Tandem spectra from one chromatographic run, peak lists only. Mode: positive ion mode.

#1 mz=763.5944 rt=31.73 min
[86.0411] 4
[87.0560] 2
[125.0540] 2
[184.0871] 100
[185.0850] 29
[186.0630] 16
[187.0141] 3
[286.2440] 3

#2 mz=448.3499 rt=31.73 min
[57.0141] 31
[71.0710] 35
[73.0460] 19
[73.9650] 7
[75.0520] 7
[83.1150] 9
[84.9800] 39
[86.0831] 12
[91.0590] 26
[92.0561] 10
[97.1031] 7
[98.9880] 25
[100.0910] 13
[122.9420] 10
[133.0500] 13
[135.0501] 10
[142.1320] 10
[149.0880] 100
[149.9980] 36
[150.9330] 7
[166.9381] 25
[167.9870] 8
[199.1261] 9
[206.1080] 9
[223.9300] 10
[225.1301] 11
[226.0881] 9
[243.0130] 8
[297.3361] 12
[301.0620] 8
[359.9231] 18
[361.0930] 36
[361.9940] 66
[395.3920] 8
[412.3280] 8
[430.1940] 14

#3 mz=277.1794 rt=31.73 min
[56.9430] 90
[57.9150] 32
[60.0201] 48
[69.9480] 16
[70.9180] 16
[80.9480] 39
[89.0220] 25
[95.0901] 19
[97.1160] 15
[101.0650] 51
[105.0961] 17
[109.0210] 30
[122.9731] 15
[146.9020] 20
[150.1571] 45
[157.8800] 32
[159.8391] 25
[162.1050] 30
[163.9210] 32
[165.1220] 28
[166.0281] 22
[176.1881] 46
[177.0211] 22
[180.0911] 33
[184.0510] 15
[194.0991] 28
[207.8980] 16
[218.0270] 35
[221.0040] 33
[222.1221] 100
[225.2011] 23
[232.1600] 18
[235.0950] 40
[236.1881] 79
[250.2270] 16
[260.0571] 16

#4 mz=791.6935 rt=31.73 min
[103.9960] 2
[125.0730] 2
[147.0221] 2
[162.9650] 2
[184.0830] 100
[185.0920] 27
[186.0820] 15
[186.9710] 3
[314.3881] 23
[608.5071] 2
[667.4821] 1
[732.5390] 5
[774.2880] 3

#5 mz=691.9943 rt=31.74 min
[136.9650] 9
[354.0221] 13
[354.7930] 16
[366.3100] 9
[382.3681] 23
[382.8671] 15
[425.0280] 14
[437.8290] 12
[438.8840] 10
[439.6831] 12
[467.0540] 10
[467.8420] 12
[480.3820] 11
[480.7440] 8
[481.1190] 12
[495.8841] 8
[507.6190] 23
[507.9290] 30
[508.6870] 20
[509.1721] 28
[510.2350] 9
[521.9681] 16
[523.0991] 15
[523.7890] 11
[528.6620] 14
[532.7971] 10
[540.0010] 12
[541.1390] 14
[550.0170] 100
[550.9871] 27
[554.7070] 13
[572.7880] 11
[581.9841] 21
[598.3990] 10
[601.2750] 9
[631.9290] 58

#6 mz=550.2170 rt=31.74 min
[149.0411] 9
[149.9620] 5
[150.9740] 4
[167.0390] 8
[221.1050] 13
[222.0260] 15
[222.9450] 10
[224.0181] 10
[225.0730] 9
[226.0080] 10
[227.0751] 12
[239.0180] 13
[240.1750] 21
[240.9200] 14
[242.0080] 7
[296.0170] 7
[297.1631] 14
[298.0781] 8
[299.0710] 5
[301.0821] 6
[302.0920] 6
[355.9350] 4
[357.0551] 16
[371.2030] 6
[372.0311] 7
[384.7470] 100
[385.4500] 6
[425.8820] 4
[426.8280] 72
[440.1271] 5
[441.1660] 10
[468.8831] 37
[497.1060] 16
[497.4970] 11
[510.9831] 10
[535.5620] 5

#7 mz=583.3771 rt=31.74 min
[81.0300] 30
[84.0250] 50
[95.0981] 20
[102.1421] 51
[163.1730] 22
[198.9950] 33
[202.1540] 61
[216.8451] 26
[245.8780] 20
[255.8690] 19
[284.2310] 44
[284.8820] 24
[285.2500] 43
[295.1510] 26
[298.0830] 43
[299.2060] 22
[341.1210] 19
[354.3860] 39
[382.8360] 23
[383.4401] 21
[385.3320] 25
[396.9501] 16
[432.7730] 43
[433.5240] 18
[453.0940] 18
[457.3690] 21
[471.4160] 92
[476.3730] 78
[485.5800] 22
[499.2550] 19
[512.0600] 21
[522.7021] 17
[527.3521] 100
[533.2631] 73
[564.9590] 23
[565.5240] 33

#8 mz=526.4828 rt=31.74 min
[56.9340] 14
[70.9240] 40
[83.0191] 31
[85.0181] 34
[86.0811] 58
[89.0430] 66
[102.0610] 83
[106.0340] 14
[124.1440] 15
[125.0740] 13
[133.1490] 79
[144.8500] 13
[179.0640] 14
[184.1130] 100
[184.9151] 85
[185.9050] 61
[189.1410] 13
[203.0511] 21
[260.0780] 14
[282.6990] 14
[303.2500] 20
[315.3110] 29
[327.1021] 64
[345.2360] 14
[360.7240] 15
[372.4440] 34
[375.7990] 31
[400.4800] 22
[400.8330] 32
[414.8710] 13
[431.4020] 13
[473.3630] 43
[485.1270] 27
[491.2550] 21
[508.5171] 25
[509.3250] 19

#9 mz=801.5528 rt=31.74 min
[86.8750] 17
[88.0260] 23
[89.0190] 2
[183.9410] 100
[185.9380] 2
[264.2450] 3
[265.2600] 2
[601.6740] 3
[784.7950] 4

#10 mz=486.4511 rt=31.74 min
[60.0651] 100
[82.9710] 6
[88.0681] 25
[100.9480] 5
[118.8391] 8
[132.0120] 5
[133.1620] 4
[144.0860] 7
[154.9670] 6
[183.9961] 12
[186.1800] 4
[194.9731] 9
[199.1081] 5
[200.8911] 12
[201.9380] 7
[203.1170] 8
[213.2140] 5
[227.0750] 6
[244.9340] 5
[261.1420] 5
[280.2280] 10
[285.0551] 6
[309.0060] 7
[335.0210] 6
[337.2431] 6
[345.3930] 7
[355.2620] 5
[357.6930] 7
[358.1611] 5
[358.8880] 14
[368.3351] 8
[404.1310] 6
[415.1291] 18
[422.1050] 8
[430.4870] 25
[433.3900] 17

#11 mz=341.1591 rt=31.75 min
[54.9371] 11
[56.9531] 14
[58.0730] 2
[66.9660] 3
[69.0990] 6
[71.0840] 5
[73.0171] 100
[75.0061] 3
[81.0430] 4
[82.9771] 5
[83.9810] 2
[85.0930] 5
[90.9740] 89
[92.9790] 2
[95.0570] 8
[97.0910] 6
[99.0571] 56
[109.0870] 5
[110.9851] 2
[117.0100] 2
[123.0761] 3
[125.1100] 2
[131.0531] 3
[146.8550] 2
[149.1001] 2
[163.0830] 2
[164.9140] 2
[173.0920] 3
[215.2000] 3
[225.0070] 4
[229.0991] 4
[271.1681] 2
[284.8051] 3
[298.8040] 2
[323.0530] 2
[324.9610] 46

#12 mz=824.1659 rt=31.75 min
[86.1031] 11
[146.9641] 8
[184.0580] 9
[601.3630] 1
[601.7530] 1
[619.6750] 1
[640.6440] 19
[641.2170] 2
[641.7180] 100
[764.6901] 11
[765.7070] 56

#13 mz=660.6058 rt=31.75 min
[86.0910] 11
[94.9511] 2
[124.8710] 7
[184.0320] 100
[189.0800] 3
[203.1751] 3
[277.9991] 4
[283.2440] 3
[296.2790] 3
[382.8350] 7
[397.7000] 9
[410.7980] 32
[424.9470] 2
[425.9150] 15
[426.7160] 3
[439.8070] 3
[452.7581] 32
[453.3300] 3
[467.0300] 4
[467.4300] 5
[467.8760] 14
[468.2640] 3
[481.9030] 8
[483.2070] 3
[494.8091] 31
[495.1780] 4
[509.1730] 3
[509.8541] 35
[510.2740] 6
[523.9921] 3
[524.3030] 3
[536.8950] 33
[541.7571] 3
[576.5980] 9
[618.3411] 3
[618.7861] 29

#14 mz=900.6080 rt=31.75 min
[81.0430] 1
[83.0211] 5
[86.1011] 15
[95.1140] 2
[97.0840] 6
[104.1071] 1
[111.0780] 3
[125.0911] 1
[147.0220] 17
[184.0800] 11
[284.0280] 2
[391.3371] 1
[634.4930] 2
[695.3381] 1
[695.6920] 12
[717.6801] 64
[841.1891] 3
[841.7080] 100
[900.6021] 10

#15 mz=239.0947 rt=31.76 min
[56.9680] 40
[58.0130] 10
[58.9160] 11
[72.9680] 51
[74.0010] 7
[81.0230] 19
[82.9091] 16
[86.0951] 13
[89.0520] 29
[90.9710] 27
[93.0380] 10
[94.9640] 12
[96.1070] 9
[96.9860] 13
[100.0300] 8
[105.0861] 9
[106.0480] 6
[121.1170] 10
[134.9320] 6
[138.8570] 8
[140.0851] 10
[151.0190] 8
[156.1130] 22
[158.1470] 30
[167.1550] 11
[169.9491] 6
[180.2151] 7
[182.9930] 7
[184.1130] 19
[194.0930] 13
[195.1330] 11
[196.1551] 8
[198.1661] 11
[199.0550] 8
[221.8390] 22
[222.2181] 100

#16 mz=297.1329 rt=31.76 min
[57.0041] 17
[66.8990] 2
[69.0780] 7
[71.0340] 8
[72.9600] 24
[73.9701] 3
[74.9980] 8
[81.0100] 12
[83.0051] 6
[85.0871] 5
[91.0290] 27
[91.9750] 3
[93.0500] 9
[95.0620] 8
[97.0980] 6
[107.1221] 3
[111.1080] 4
[120.9680] 4
[133.0190] 4
[139.0670] 5
[173.1340] 2
[199.0250] 8
[213.0611] 2
[225.0341] 35
[225.7500] 4
[226.0940] 10
[227.0260] 100
[228.1000] 4
[229.0860] 16
[241.1561] 3
[255.2370] 2
[265.0860] 2
[267.0651] 4
[279.1710] 7
[281.1151] 10
[283.0381] 12

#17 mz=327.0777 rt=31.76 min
[56.9320] 4
[68.8820] 1
[73.0041] 8
[82.9630] 4
[85.0711] 6
[90.0560] 2
[91.0760] 14
[94.8860] 3
[97.0700] 2
[98.9630] 16
[99.9760] 3
[109.0860] 2
[111.0541] 6
[122.9840] 3
[125.1040] 1
[141.1480] 1
[153.0540] 2
[153.9980] 3
[167.1361] 2
[170.9150] 2
[175.8871] 2
[194.9480] 1
[208.8150] 2
[216.1750] 6
[221.1181] 86
[225.0130] 39
[226.9261] 2
[230.1911] 5
[232.8800] 1
[233.2370] 4
[233.8680] 2
[234.2451] 7
[239.0410] 100
[239.9720] 2
[252.1311] 2
[310.0360] 3

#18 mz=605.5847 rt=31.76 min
[67.0150] 4
[68.9990] 5
[71.0730] 8
[79.0580] 2
[80.9510] 7
[83.0730] 7
[85.1211] 3
[97.0980] 9
[109.0670] 12
[110.1060] 2
[123.1200] 3
[135.1661] 3
[149.0411] 5
[153.0710] 2
[165.1851] 2
[225.1571] 6
[252.3111] 6
[253.3040] 4
[254.2790] 2
[264.1750] 11
[265.2220] 20
[267.2050] 3
[272.1960] 6
[299.2161] 94
[299.6951] 4
[300.2240] 4
[346.3760] 100
[346.8470] 2
[347.3541] 2
[376.1160] 2
[387.8380] 2
[549.4791] 3
[549.7920] 2
[570.5751] 97
[587.4590] 3
[587.7830] 3

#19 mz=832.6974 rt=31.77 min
[71.0520] 1
[86.0660] 10
[124.9971] 3
[146.9040] 7
[184.1140] 100
[185.1230] 12
[186.0130] 1
[610.7181] 1
[628.4910] 4
[649.5961] 4
[650.5660] 50
[773.5950] 1
[774.5530] 17
[775.0880] 1

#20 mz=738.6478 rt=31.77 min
[88.9860] 1
[95.1101] 3
[104.9700] 2
[108.9010] 1
[119.1070] 1
[123.0710] 2
[147.0090] 1
[155.1170] 2
[184.0401] 100
[185.0891] 22
[186.0641] 8
[202.0750] 1
[239.2340] 1
[312.9780] 1
[313.3380] 5
[415.1420] 1
[438.1880] 2
[467.4740] 3
[481.3060] 1
[483.2171] 2
[508.7090] 1
[523.6041] 1
[535.8790] 2
[540.6760] 2
[551.6410] 2
[557.4581] 2
[565.5300] 1
[599.5681] 14
[681.1700] 2
[681.5840] 3
[722.3660] 1
[722.7271] 1

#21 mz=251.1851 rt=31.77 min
[55.0111] 8
[57.0360] 66
[58.9571] 100
[59.9940] 34
[69.0880] 5
[72.9471] 5
[83.0001] 7
[85.0741] 6
[94.9411] 6
[95.9381] 11
[98.9630] 13
[100.9741] 31
[102.9191] 6
[110.0200] 9
[119.9681] 13
[121.1380] 12
[138.1330] 5
[148.0050] 7
[149.0220] 12
[150.0291] 34
[152.0501] 6
[152.8791] 6
[153.9561] 5
[168.0641] 5
[177.9951] 6
[180.0901] 5
[191.8720] 5
[196.0950] 55
[207.0051] 5
[216.1461] 7
[224.0341] 29
[234.0910] 32
[234.9210] 48
[235.2671] 43
[235.9870] 9
[242.0141] 6

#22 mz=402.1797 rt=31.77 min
[57.0401] 35
[71.0041] 33
[73.9970] 14
[85.0950] 26
[95.0981] 13
[98.9470] 14
[101.9911] 22
[123.1391] 40
[143.0241] 15
[149.0160] 81
[150.0181] 30
[151.0671] 13
[166.9331] 17
[193.1310] 18
[201.9501] 21
[221.1091] 14
[222.0531] 18
[223.1240] 48
[224.0490] 31
[226.0490] 60
[226.9940] 93
[227.9830] 48
[239.9220] 40
[240.9741] 47
[242.2610] 22
[284.6990] 18
[296.9890] 23
[297.9300] 100
[299.9670] 26
[301.0980] 31
[301.8600] 16
[302.2490] 13
[316.0811] 23
[361.2201] 14
[363.3380] 32
[385.0511] 36

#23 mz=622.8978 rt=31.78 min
[123.0190] 16
[264.0851] 23
[266.2620] 87
[300.2750] 14
[339.2440] 12
[356.3600] 8
[358.7281] 15
[401.8621] 12
[414.4321] 50
[414.9240] 43
[428.2990] 12
[429.3790] 11
[429.7000] 33
[430.0150] 13
[430.6811] 15
[443.8650] 8
[456.7260] 51
[457.2501] 25
[470.8470] 13
[471.9341] 15
[472.2791] 14
[474.0060] 9
[485.4830] 11
[485.7990] 15
[498.0030] 10
[498.8940] 95
[513.2560] 9
[513.7670] 72
[514.1890] 19
[522.5270] 12
[531.6440] 10
[538.9840] 10
[540.7271] 52
[541.0870] 38
[541.5130] 13
[604.6550] 100

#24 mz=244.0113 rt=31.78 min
[55.0191] 88
[55.9010] 1
[56.9430] 2
[68.9490] 1
[72.9520] 25
[81.0481] 1
[83.0701] 100
[84.8790] 3
[85.9661] 1
[95.0670] 2
[98.0120] 1
[100.0231] 1
[112.0150] 6
[114.0690] 4
[116.0531] 2
[123.0321] 1
[124.0610] 1
[130.0241] 4
[132.0260] 3
[141.0871] 1
[149.0130] 2
[155.0151] 4
[157.9380] 2
[159.9131] 14
[162.0530] 3
[168.0770] 1
[169.8851] 2
[180.1511] 1
[181.0440] 1
[186.0041] 2
[188.1610] 4
[209.1391] 1
[213.8780] 2
[216.0311] 10
[226.1680] 5
[227.0761] 3

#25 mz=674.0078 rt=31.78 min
[104.0210] 23
[123.1410] 13
[173.0360] 12
[183.9430] 20
[314.2340] 22
[353.6731] 36
[354.9071] 28
[381.9070] 35
[383.7081] 20
[396.2081] 12
[397.1801] 15
[397.7420] 28
[406.2770] 15
[423.5110] 24
[423.8130] 57
[424.2921] 22
[426.6920] 17
[438.6630] 28
[465.9340] 49
[477.3950] 12
[480.9340] 12
[485.6880] 27
[491.2420] 17
[507.9071] 84
[509.5170] 18
[509.9611] 15
[522.8970] 66
[525.0901] 12
[550.0291] 100
[569.2831] 20
[572.7170] 25
[573.4150] 23
[582.3630] 23
[614.9790] 17
[631.8370] 13
[648.0060] 21

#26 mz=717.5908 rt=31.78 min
[86.1040] 6
[147.0070] 5
[184.0011] 100
[358.9530] 7
[385.8920] 8
[386.8440] 19
[402.9021] 6
[427.1360] 4
[428.7960] 27
[429.2910] 4
[442.9650] 6
[443.6870] 9
[444.0571] 6
[470.9720] 10
[474.8850] 5
[483.8830] 4
[484.9390] 5
[485.9250] 6
[495.9070] 6
[498.8031] 6
[511.0500] 4
[511.9911] 4
[512.9370] 22
[516.9130] 11
[521.7640] 4
[523.9730] 17
[544.7740] 9
[545.1840] 5
[565.8280] 5
[566.8960] 6
[576.5330] 12
[580.9011] 25
[581.2860] 4
[593.5410] 8
[594.0250] 5
[607.9661] 18

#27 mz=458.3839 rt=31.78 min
[69.0490] 5
[88.0590] 29
[89.0880] 8
[102.1120] 9
[106.9530] 16
[111.0100] 6
[120.9201] 12
[123.0520] 8
[124.1021] 5
[127.0940] 100
[132.9720] 16
[142.1430] 6
[152.9741] 20
[165.0460] 17
[170.9650] 9
[175.0270] 10
[181.0630] 41
[184.8880] 11
[199.1980] 31
[203.1091] 49
[216.1871] 14
[241.2120] 11
[254.2310] 8
[284.3440] 7
[308.2851] 78
[308.6880] 8
[314.8270] 15
[315.2610] 9
[341.1300] 7
[342.1940] 8
[345.1001] 8
[360.8840] 8
[387.2270] 7
[402.4820] 9
[422.3000] 7
[441.4830] 5

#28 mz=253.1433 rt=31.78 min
[54.9580] 12
[56.9940] 77
[66.9980] 14
[69.0070] 45
[71.0800] 18
[81.1001] 27
[83.0630] 22
[85.0150] 24
[93.0301] 11
[95.0220] 33
[97.0230] 22
[98.9441] 91
[107.1440] 13
[109.0990] 36
[110.9840] 11
[113.1270] 12
[123.0740] 23
[132.9840] 17
[135.0470] 10
[137.1480] 15
[139.1491] 9
[141.0230] 62
[147.0311] 11
[151.1001] 22
[155.0401] 23
[159.0590] 9
[165.0331] 8
[179.0420] 38
[183.1000] 9
[193.0341] 10
[197.0941] 100
[199.1090] 9
[211.0511] 22
[225.2670] 12
[228.7710] 10
[235.0700] 15

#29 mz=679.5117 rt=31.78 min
[100.0401] 6
[133.0350] 6
[175.1230] 6
[184.1100] 19
[209.2390] 12
[210.1321] 10
[218.8070] 4
[228.2340] 7
[272.0180] 7
[284.1650] 5
[293.3400] 5
[295.3160] 5
[313.2920] 5
[326.1341] 7
[335.9910] 5
[337.2870] 9
[409.4900] 5
[424.4650] 6
[435.2330] 12
[435.7610] 7
[452.4700] 6
[455.1330] 17
[511.1591] 45
[511.5430] 8
[515.0340] 6
[528.7830] 4
[552.7910] 4
[562.1931] 16
[567.3160] 22
[568.4090] 5
[573.5450] 8
[607.4010] 4
[623.3691] 6
[643.5420] 7
[661.1740] 7
[661.4850] 100

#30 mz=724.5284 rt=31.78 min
[81.0060] 3
[82.9860] 2
[84.9450] 1
[93.0980] 3
[95.0540] 2
[97.0970] 2
[102.0200] 2
[107.1360] 2
[131.9020] 2
[133.0991] 4
[135.0930] 2
[146.9500] 6
[149.0710] 2
[171.0760] 1
[184.0811] 6
[191.0690] 2
[248.0170] 2
[250.2251] 4
[264.2761] 100
[311.7410] 2
[341.4200] 3
[361.3640] 12
[361.7960] 3
[364.1620] 4
[378.3180] 4
[392.4111] 2
[420.6651] 2
[438.3510] 2
[541.3730] 4
[553.3480] 2
[578.6310] 2
[600.6830] 28
[601.1100] 4
[665.4730] 3
[668.3060] 2
[680.6130] 2

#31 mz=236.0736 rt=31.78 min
[55.9070] 10
[56.9680] 37
[58.0010] 13
[58.9421] 6
[68.8930] 4
[71.0721] 4
[74.0570] 4
[76.9701] 13
[82.0510] 5
[86.9640] 3
[89.1071] 3
[91.1220] 5
[95.0340] 47
[95.9410] 4
[101.9820] 14
[104.0591] 19
[105.0810] 12
[107.0830] 3
[133.1360] 13
[133.9591] 4
[135.1221] 6
[141.0040] 64
[147.0790] 3
[148.0041] 4
[151.8710] 3
[158.9341] 6
[163.0041] 4
[175.0080] 3
[179.1050] 27
[180.1260] 58
[194.2160] 3
[203.1130] 3
[208.1170] 9
[218.0900] 5
[219.0650] 100
[220.0760] 3

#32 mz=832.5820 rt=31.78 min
[70.9370] 1
[86.1111] 14
[124.9880] 3
[146.9770] 13
[167.0340] 1
[184.1151] 100
[185.0440] 6
[186.1560] 1
[220.9250] 1
[225.1320] 1
[285.0140] 1
[298.8660] 2
[341.2880] 3
[355.0420] 4
[429.1760] 1
[489.3600] 2
[522.5870] 1
[627.5500] 6
[648.5991] 1
[649.5870] 62
[650.1360] 3
[773.5621] 22
[774.0580] 1

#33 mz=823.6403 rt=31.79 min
[86.0780] 9
[146.9951] 6
[184.1931] 2
[600.7250] 2
[618.7340] 2
[640.6860] 100
[764.6680] 70

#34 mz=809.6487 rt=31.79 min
[86.0960] 8
[125.0201] 2
[146.9870] 6
[184.1021] 100
[185.0381] 14
[604.5320] 4
[625.5551] 2
[626.5710] 27
[750.6401] 17

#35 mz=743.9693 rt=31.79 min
[184.0810] 42
[185.0771] 12
[344.7460] 4
[354.9011] 8
[356.9380] 8
[384.7901] 22
[399.6820] 9
[412.7570] 47
[418.9340] 5
[426.6990] 10
[427.7380] 23
[441.7830] 14
[442.7341] 5
[454.9600] 22
[468.8160] 8
[469.9711] 16
[483.8560] 12
[484.4390] 8
[484.7670] 6
[496.1060] 7
[496.8930] 48
[498.8130] 6
[510.7500] 8
[511.8521] 72
[512.3310] 5
[525.6091] 6
[525.9800] 18
[527.8160] 5
[536.9301] 4
[538.9440] 100
[578.0641] 6
[578.6900] 15
[620.8630] 84
[621.4020] 8
[701.6450] 4
[702.0280] 8

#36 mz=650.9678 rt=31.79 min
[225.1110] 9
[266.2210] 15
[284.3040] 18
[285.3541] 6
[299.2080] 8
[354.7090] 11
[355.1600] 8
[356.8010] 6
[369.7080] 12
[382.9320] 10
[397.8600] 6
[398.7861] 11
[424.7200] 22
[425.1220] 17
[429.1060] 6
[439.6830] 9
[466.7890] 31
[467.1640] 10
[481.7960] 13
[482.3770] 6
[508.7700] 11
[509.1500] 20
[523.7800] 29
[524.1870] 7
[524.8860] 13
[541.1061] 6
[550.5641] 8
[550.9980] 100
[578.0851] 7
[582.7480] 8
[583.0520] 8
[583.5920] 6
[614.7470] 9
[615.2990] 8
[632.7100] 68
[633.6050] 6

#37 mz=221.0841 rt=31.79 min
[57.0321] 8
[58.9530] 2
[63.0201] 2
[69.0580] 2
[73.0571] 24
[74.0250] 3
[74.9810] 11
[81.0670] 2
[83.0900] 2
[91.0070] 25
[91.9661] 3
[92.9840] 16
[95.0890] 3
[99.0400] 3
[105.1300] 3
[107.1400] 4
[109.0580] 3
[111.1250] 3
[117.0400] 2
[121.0800] 5
[123.0490] 2
[125.0871] 2
[131.0521] 1
[133.0930] 2
[135.0041] 3
[138.9591] 2
[145.0451] 2
[148.9881] 100
[166.8761] 4
[176.9940] 6
[181.1490] 2
[187.0110] 2
[195.0780] 2
[205.0850] 2
[209.0550] 14
[210.9951] 3

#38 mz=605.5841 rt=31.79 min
[66.9820] 6
[68.9500] 8
[71.0651] 6
[71.9480] 5
[81.0260] 11
[82.0761] 7
[83.0930] 10
[85.0360] 4
[95.1251] 16
[97.0900] 7
[98.0790] 6
[104.0330] 5
[109.1160] 5
[122.8370] 4
[133.0661] 4
[151.0231] 5
[183.8571] 4
[225.1571] 4
[244.0411] 4
[253.1190] 5
[264.1770] 6
[265.1680] 9
[283.2490] 4
[300.2401] 69
[311.1821] 8
[346.3330] 55
[347.2030] 65
[473.5681] 4
[547.8080] 5
[550.3880] 5
[552.5391] 4
[570.6641] 5
[571.6061] 100
[572.0480] 6
[573.8181] 6
[588.6390] 7

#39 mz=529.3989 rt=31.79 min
[71.0531] 2
[81.0931] 3
[86.0941] 8
[89.0891] 2
[102.0991] 8
[104.0850] 80
[105.0731] 17
[118.9020] 1
[123.1290] 2
[127.1611] 3
[133.0250] 3
[159.1521] 1
[177.0490] 2
[184.0240] 100
[185.0300] 21
[202.0321] 3
[212.9830] 1
[238.1540] 2
[292.1850] 4
[346.3850] 1
[347.2800] 3
[355.2581] 5
[367.2360] 3
[369.3480] 29
[389.2630] 2
[392.0530] 2
[453.4650] 3
[454.2810] 2
[470.5150] 4
[476.5380] 2
[494.2910] 3
[495.4270] 3
[501.9860] 2
[512.2810] 18
[512.7001] 9
[513.5131] 3

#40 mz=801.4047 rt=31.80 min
[127.0141] 1
[183.9540] 100
[264.2360] 3
[600.6500] 2
[783.8010] 3

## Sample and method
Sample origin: Homo sapiens
Instrument: Orbitrap Eclipse
Study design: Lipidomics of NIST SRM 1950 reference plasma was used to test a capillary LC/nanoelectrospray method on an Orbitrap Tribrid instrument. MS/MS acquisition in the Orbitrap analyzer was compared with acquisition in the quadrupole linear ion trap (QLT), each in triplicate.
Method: MS/MS in quadrupole linear ion trap
Material: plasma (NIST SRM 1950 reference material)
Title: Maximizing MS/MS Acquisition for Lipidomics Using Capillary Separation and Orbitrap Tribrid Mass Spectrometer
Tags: lipidomics, nanoLC, tribrid instrument
